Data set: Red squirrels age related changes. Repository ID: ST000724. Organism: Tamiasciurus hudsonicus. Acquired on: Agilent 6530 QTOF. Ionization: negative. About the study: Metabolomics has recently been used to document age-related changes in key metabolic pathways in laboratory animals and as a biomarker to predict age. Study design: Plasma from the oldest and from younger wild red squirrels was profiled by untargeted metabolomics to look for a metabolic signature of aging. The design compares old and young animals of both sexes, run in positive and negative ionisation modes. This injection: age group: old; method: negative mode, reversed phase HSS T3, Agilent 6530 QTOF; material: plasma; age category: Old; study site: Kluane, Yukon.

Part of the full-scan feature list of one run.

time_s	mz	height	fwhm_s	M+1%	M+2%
1358	875.531	1.9e3	14	-	-
1358	774.457	1.8e3	9	-	-
1358	248.961	1.7e3	20	-	-
1358	762.452	1.7e3	4	-	-
1358	828.488	1.6e3	3	-	-
1359	906.533	5.0e3	12	55	63
1359	890.542	4.9e3	4	-	-
1359	585.492	4.2e3	4	46	59
1359	948.542	2.8e3	11	67	-
1359	864.536	2.6e3	12	-	-
1359	932.539	2.6e3	14	75	74
1359	730.425	2.5e3	4	56	63
1359	776.442	2.1e3	20	-	-
1359	322.202	2.1e3	2	-	-
1359	920.537	2.0e3	4	-	-
1359	894.535	1.9e3	7	-	-
1359	744.434	1.9e3	9	62	-
1359	242.221	1.7e3	3	-	-
1359	880.523	1.7e3	6	69	-
1359	808.461	1.6e3	4	-	-
1359	423.310	1.6e3	8	-	-
1359	820.482	1.6e3	3	-	-
1359	809.466	1.5e3	4	-	-
1359	910.537	1.5e3	12	-	-
1359	650.388	1.5e3	3	-	-
1359	954.541	1.5e3	13	-	-
1359	878.520	1.5e3	3	-	-
1359	832.487	1.4e3	5	-	-
1359	163.897	1.4e3	3	-	-
1359	822.473	1.4e3	14	-	-
1359	854.503	1.3e3	6	54	105
1359	857.521	1.3e3	5	-	-
1359	797.464	1.3e3	12	-	-
1359	953.548	1.3e3	4	-	-
1359	913.534	1.3e3	4	-	-
1359	974.548	1.2e3	4	61	-
1359	852.502	1.2e3	2	-	-
1359	672.369	7.0e3	3	39	-
1359	381.261	6.5e3	5	28	38
1359	638.392	5.3e3	2	-	-
1359	892.551	3.7e3	5	60	-
1359	682.424	2.5e3	2	-	-
1359	896.515	2.2e3	12	50	-
1359	365.245	2.2e3	3	-	-
1359	464.315	2.1e3	4	-	-
1359	898.532	2.1e3	3	68	-
1359	842.489	2.1e3	12	-	-
1359	930.540	2.1e3	7	-	-
1359	375.272	1.9e3	3	-	-
1359	368.246	1.8e3	8	-	-
1359	465.334	1.6e3	3	-	-
1359	134.893	1.6e3	5	-	-
1359	782.464	1.5e3	3	-	-
1359	337.153	1.5e3	6	-	-
1359	463.329	1.4e3	10	-	-
1359	928.530	1.3e3	4	-	-
1359	958.547	1.3e3	5	-	-
1360	405.300	3.6e3	3	-	-
1360	674.380	2.7e3	3	-	-
1360	720.417	2.6e3	4	46	-
1360	752.456	2.2e3	11	58	-
1360	307.226	2.1e3	3	-	-
1360	670.398	2.0e3	3	-	-
1360	936.550	2.0e3	8	47	86
1360	420.315	1.9e3	6	-	-
1360	860.507	1.9e3	11	-	-
1360	407.314	1.9e3	7	-	-
1360	902.534	1.8e3	8	66	-
1360	618.382	1.7e3	3	-	-
1360	810.476	1.6e3	2	60	-
1360	479.334	1.5e3	8	-	-
1360	836.499	1.4e3	8	-	-
1360	676.393	1.3e3	5	-	-
1360	373.311	6.3e3	3	30	-
1360	544.253	3.1e3	2	-	-
1360	626.326	2.6e3	5	-	-
1360	425.319	2.1e3	6	-	-
1360	489.352	1.8e3	3	-	-
1360	327.255	1.4e3	3	-	-
1360	869.537	1.4e3	4	-	-
1360	479.340	1.2e3	4	-	-
1361	301.218	5.4e3	4	26	-
1361	647.506	3.2e3	3	-	-
1361	684.411	3.2e3	5	-	-
1361	500.225	2.5e3	3	-	-
1361	383.313	2.4e3	4	-	-
1361	652.384	2.1e3	9	-	-
1361	634.491	1.5e3	2	-	-
1361	519.231	3.0e3	3	-	-
1361	655.312	2.0e3	4	-	-
1361	605.440	1.9e3	5	-	-
1361	521.229	1.3e3	3	-	-
1362	439.339	4.7e3	6	-	-
1362	596.360	1.8e3	3	-	-
1362	609.476	1.4e3	3	-	-
1362	506.324	1.3e3	3	-	-
1362	708.649	1.3e3	14	-	-
1362	287.221	2.0e3	5	-	-
1363	587.506	4.0e3	2	46	-
1363	610.374	3.9e3	3	41	-
